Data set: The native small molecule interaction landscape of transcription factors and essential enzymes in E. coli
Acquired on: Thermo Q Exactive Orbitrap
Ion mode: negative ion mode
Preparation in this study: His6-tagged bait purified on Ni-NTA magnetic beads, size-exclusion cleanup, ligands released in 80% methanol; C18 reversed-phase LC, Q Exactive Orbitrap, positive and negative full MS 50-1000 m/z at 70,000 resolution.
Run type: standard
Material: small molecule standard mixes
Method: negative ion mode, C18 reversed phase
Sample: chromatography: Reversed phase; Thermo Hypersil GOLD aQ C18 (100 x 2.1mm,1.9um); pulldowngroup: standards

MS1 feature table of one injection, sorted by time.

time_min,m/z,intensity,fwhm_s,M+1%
2.36,265.050,8.4e4,6,-
2.36,319.907,8.0e4,6,-
2.38,533.049,2.9e5,7,21
2.38,165.836,1.7e5,17,-
2.38,163.839,1.6e5,17,-
2.38,268.966,1.1e5,9,-
2.38,407.084,1.0e5,5,-
2.38,218.973,8.8e4,7,-
2.40,278.995,4.6e5,9,10
2.40,229.002,3.4e5,9,8
2.40,236.096,1.7e5,9,9
2.40,323.029,1.6e5,9,-
2.40,354.978,1.1e5,9,-
2.40,403.004,1.0e5,10,19
2.40,187.097,9.1e4,11,-
2.41,418.982,3.8e5,11,-
2.41,339.006,1.3e5,11,10
2.41,392.983,8.2e4,8,-
2.43,169.086,2.0e5,7,10
2.45,151.039,2.5e5,6,12
2.58,199.097,1.0e5,22,11
2.60,276.919,1.8e5,82,-
2.69,249.008,1.2e6,7,10
2.69,378.966,3.1e5,7,12
2.69,369.065,1.4e5,5,19
2.69,221.013,1.4e5,7,9
2.69,247.978,1.1e5,7,-
2.69,329.103,9.9e4,5,22
2.71,165.055,1.1e7,7,10
2.71,238.979,2.7e5,7,10
2.71,233.030,1.4e5,7,10
2.71,289.920,1.1e5,7,-
2.71,362.988,8.9e4,7,22
2.75,215.092,1.4e5,15,-
2.78,169.086,1.4e5,7,-
2.80,231.018,4.8e5,7,9
2.80,360.977,1.5e5,7,10
2.84,183.102,2.2e5,8,10
2.87,182.988,9.3e4,49,-
2.97,208.960,1.4e5,125,-
2.97,285.080,1.3e5,76,-
2.97,153.091,1.3e5,5,14
2.97,338.919,1.0e5,121,-
2.97,165.985,8.8e4,22,-
2.98,171.102,1.6e6,8,10
2.98,212.999,1.1e6,31,5
2.98,301.060,1.4e5,8,15
2.98,224.938,1.2e5,103,-
2.98,273.134,1.2e5,12,12
3.00,334.995,3.5e6,24,6
3.02,166.993,7.7e6,30,3
3.04,278.915,1.9e5,99,-
3.04,213.055,1.7e5,9,13
3.04,286.084,1.1e5,5,-
3.06,301.108,5.9e5,5,20
3.06,313.148,8.8e4,10,21
3.09,169.086,8.1e4,7,-
3.13,296.951,1.0e5,29,-
3.15,280.974,9.0e4,31,16
3.18,345.134,9.9e4,7,23
3.20,294.885,8.1e4,120,-
3.22,304.914,5.9e5,122,6
3.22,273.113,1.4e5,4,-
3.22,241.073,9.6e4,6,-
3.24,171.102,9.6e5,7,10
3.24,301.061,1.0e5,7,-
3.24,333.135,8.5e4,4,-
3.26,257.139,1.4e5,14,14
3.28,315.124,5.0e5,6,19
3.28,327.164,4.5e5,10,17
3.29,201.076,3.3e5,34,10
3.31,279.019,3.0e5,7,11
3.31,339.164,8.2e4,10,18
3.35,359.150,2.2e5,5,23
3.37,286.085,4.0e5,6,15
3.37,187.097,3.6e5,9,9
3.37,214.144,1.1e5,6,-
3.37,317.055,9.9e4,9,-
3.39,243.124,1.0e5,10,15
3.42,327.088,2.3e5,4,18
3.44,245.034,1.5e6,6,9
3.44,315.113,2.2e5,4,11
3.44,235.005,1.4e5,6,-
3.44,229.056,1.2e5,6,-
3.44,283.077,1.1e5,6,-
3.44,217.039,1.1e5,6,-
3.44,291.124,9.7e4,11,18
3.46,374.992,2.8e5,6,12
3.46,183.063,9.1e4,6,-
3.48,221.082,5.1e5,11,13
3.48,341.179,4.6e5,9,19
3.48,299.096,1.8e5,74,-
3.48,229.050,1.4e5,8,-
3.50,347.150,8.7e4,6,-
3.57,359.150,2.0e5,10,20
3.57,295.137,1.6e5,13,17
3.57,173.117,8.6e4,7,-
3.57,375.181,8.0e4,6,-
3.59,254.118,4.0e7,5,17
3.59,343.155,5.1e5,6,22
